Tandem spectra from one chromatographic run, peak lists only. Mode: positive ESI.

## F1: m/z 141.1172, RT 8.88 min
[139.1231,17]; [116.9717,33]; [115.9629,33]; [113.0902,31]; [112.0863,100]; [98.0722,43]

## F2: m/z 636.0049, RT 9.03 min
[634.4288,30]; [627.4809,34]; [626.9767,100]; [406.3148,23]; [327.7584,27]; [284.8120,23]; [226.9502,22]; [173.1550,57]; [115.1052,34]; [112.0857,25]

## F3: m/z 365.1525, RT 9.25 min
[243.1070,100]; [239.0999,81]; [232.9788,88]; [163.9022,77]; [158.9629,92]; [141.1153,69]; [117.0888,81]; [113.0623,73]; [109.1001,96]; [105.0292,77]

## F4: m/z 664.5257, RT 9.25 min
[661.5494,52]; [657.4985,41]; [657.1265,48]; [656.5054,100]; [655.9897,55]; [361.9431,46]; [310.1977,41]; [270.2204,48]; [233.1726,50]; [173.1534,68]

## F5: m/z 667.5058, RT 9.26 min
[665.5137,48]; [665.0144,81]; [664.5120,100]; [656.4966,24]; [656.0051,18]; [465.9135,16]; [395.1986,14]; [369.3564,13]; [299.2366,15]; [231.2000,20]

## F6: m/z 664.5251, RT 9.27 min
[656.9969,71]; [656.4839,100]; [655.9999,81]; [601.4363,49]; [590.9266,37]; [365.1311,37]; [181.9540,36]; [173.1555,38]; [171.0337,37]; [115.1111,51]

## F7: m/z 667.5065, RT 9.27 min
[665.5101,49]; [665.0097,100]; [664.8908,15]; [664.5113,86]; [656.5006,29]; [655.9994,41]; [596.4636,14]; [347.2789,14]; [269.7256,15]; [233.1703,19]

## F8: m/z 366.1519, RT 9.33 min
[329.2540,56]; [318.9214,56]; [282.9480,53]; [243.1015,100]; [214.9576,47]; [145.9612,64]

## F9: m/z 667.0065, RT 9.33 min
[665.4165,20]; [665.0139,100]; [664.5055,58]; [664.2662,10]; [655.9991,15]; [371.2306,12]; [299.2385,10]; [270.1930,12]; [135.1190,11]; [115.1122,14]

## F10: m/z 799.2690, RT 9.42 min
[799.2590,54]; [797.6064,100]; [797.2703,51]; [793.5589,11]; [233.1751,14]; [231.1969,15]; [175.1332,14]; [173.1527,22]; [117.0904,13]; [115.1091,15]

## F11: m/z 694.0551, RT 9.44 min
[433.9696,52]; [433.3279,52]; [432.3104,56]; [362.9353,58]; [352.8332,58]; [343.3008,52]; [272.1902,50]; [231.1969,74]; [226.9595,48]; [173.1504,100]

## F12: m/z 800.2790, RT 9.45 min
[798.6050,32]; [798.2691,66]; [797.9352,65]; [797.6028,100]; [797.2693,36]; [233.1739,25]; [231.1954,20]; [175.1292,27]; [173.1508,24]; [117.0902,54]

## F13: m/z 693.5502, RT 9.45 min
[691.7535,45]; [691.0528,55]; [690.6079,76]; [690.4891,55]; [685.0213,85]; [372.7767,45]; [290.2245,47]; [231.1959,73]; [173.1548,100]; [115.1133,75]

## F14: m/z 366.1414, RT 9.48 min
[360.0473,96]; [347.3055,84]; [298.0944,76]; [218.8376,84]; [214.9697,80]; [165.1188,96]; [141.1094,84]; [133.0907,100]

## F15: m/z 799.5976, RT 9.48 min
[797.9370,100]; [797.6011,98]; [797.2670,54]; [291.2154,17]; [289.2353,20]; [243.1746,14]; [233.1765,17]; [173.1537,41]; [117.0903,20]; [115.1119,24]

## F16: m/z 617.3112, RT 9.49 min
[597.4558,100]; [400.2229,61]; [397.0196,61]; [381.3747,65]; [177.0930,94]; [175.0117,71]; [131.0664,71]; [123.9372,61]; [111.0402,61]; [107.9653,81]

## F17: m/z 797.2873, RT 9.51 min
[793.8988,31]; [793.5799,32]; [791.9293,43]; [371.2412,29]; [347.2783,36]; [231.1892,30]; [215.1504,34]; [175.1294,81]; [173.1533,100]; [117.0912,74]

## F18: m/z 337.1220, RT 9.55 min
[321.2655,100]

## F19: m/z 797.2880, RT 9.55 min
[429.2835,45]; [371.2440,42]; [298.7435,41]; [233.1751,65]; [231.1970,55]; [175.1339,45]; [173.1531,100]; [117.0899,90]; [115.1085,40]; [108.0851,47]

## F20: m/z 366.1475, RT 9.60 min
[271.2335,83]; [243.2686,83]; [197.9727,100]; [184.8866,87]; [117.0890,83]

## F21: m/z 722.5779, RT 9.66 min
[721.0532,71]; [720.7932,90]; [719.5494,74]; [714.0558,98]; [706.7130,88]; [679.4640,64]; [521.8958,62]; [497.6975,69]; [320.3293,100]; [262.1977,62]

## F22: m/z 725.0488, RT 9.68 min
[723.0508,42]; [722.5545,100]; [722.3204,24]; [721.5345,14]; [721.3251,24]; [714.0374,15]; [706.6985,11]; [379.2385,11]; [231.1984,14]; [115.1132,11]

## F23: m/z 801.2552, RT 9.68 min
[799.5887,95]; [799.2559,100]; [798.9234,82]; [798.6100,21]; [798.2715,49]; [797.9341,67]; [797.6019,28]; [797.2800,49]; [173.1535,22]; [115.1115,22]

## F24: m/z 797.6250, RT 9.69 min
[793.9163,33]; [792.2552,31]; [791.9257,46]; [429.2855,37]; [291.2137,39]; [233.1763,82]; [231.1917,71]; [173.1526,100]; [117.0900,40]; [115.1113,50]

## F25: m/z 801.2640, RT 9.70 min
[799.5852,86]; [799.2541,81]; [798.9186,100]; [798.2701,48]; [797.9354,60]; [797.6000,43]; [797.2731,40]; [231.1957,22]; [175.1309,24]; [173.1521,46]

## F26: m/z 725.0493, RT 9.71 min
[723.0527,99]; [722.5509,100]; [722.3258,46]; [721.4421,15]; [721.3173,22]; [706.6998,12]; [363.9165,11]; [346.2462,10]; [117.0881,14]; [115.1119,15]

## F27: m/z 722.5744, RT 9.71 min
[721.0588,100]; [720.7689,69]; [719.5087,51]; [719.3023,61]; [705.5083,69]; [505.3322,56]; [338.3323,69]; [269.7158,49]; [173.1510,63]; [117.1103,54]

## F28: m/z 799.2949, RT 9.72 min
[797.6058,100]; [797.2625,95]; [796.5359,18]; [371.2406,19]; [233.1727,45]; [231.1945,33]; [175.1313,20]; [173.1525,52]; [117.0908,52]; [115.1109,43]

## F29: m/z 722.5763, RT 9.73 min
[721.0297,54]; [720.7879,56]; [720.5444,65]; [715.0275,77]; [714.0448,86]; [467.2958,55]; [175.1324,77]; [173.1538,74]; [117.0912,85]; [115.1141,100]

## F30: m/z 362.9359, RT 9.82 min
[348.2763,46]; [278.9322,42]; [242.9797,44]; [226.9505,100]; [165.0802,40]; [163.0738,96]; [158.9610,44]; [139.9120,44]; [129.9917,56]; [105.0331,96]

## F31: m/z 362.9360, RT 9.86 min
[361.3686,61]; [226.9527,100]; [164.0766,90]; [163.0796,98]; [158.9607,80]; [107.9651,46]; [105.9727,56]

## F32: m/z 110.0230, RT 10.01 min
[101.0097,20]; [100.0142,47]; [99.0117,100]; [90.0073,22]

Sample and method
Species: Homo sapiens
Instrument: maXis
Preparation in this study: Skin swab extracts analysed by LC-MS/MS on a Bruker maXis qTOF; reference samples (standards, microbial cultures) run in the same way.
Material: skin swab
Data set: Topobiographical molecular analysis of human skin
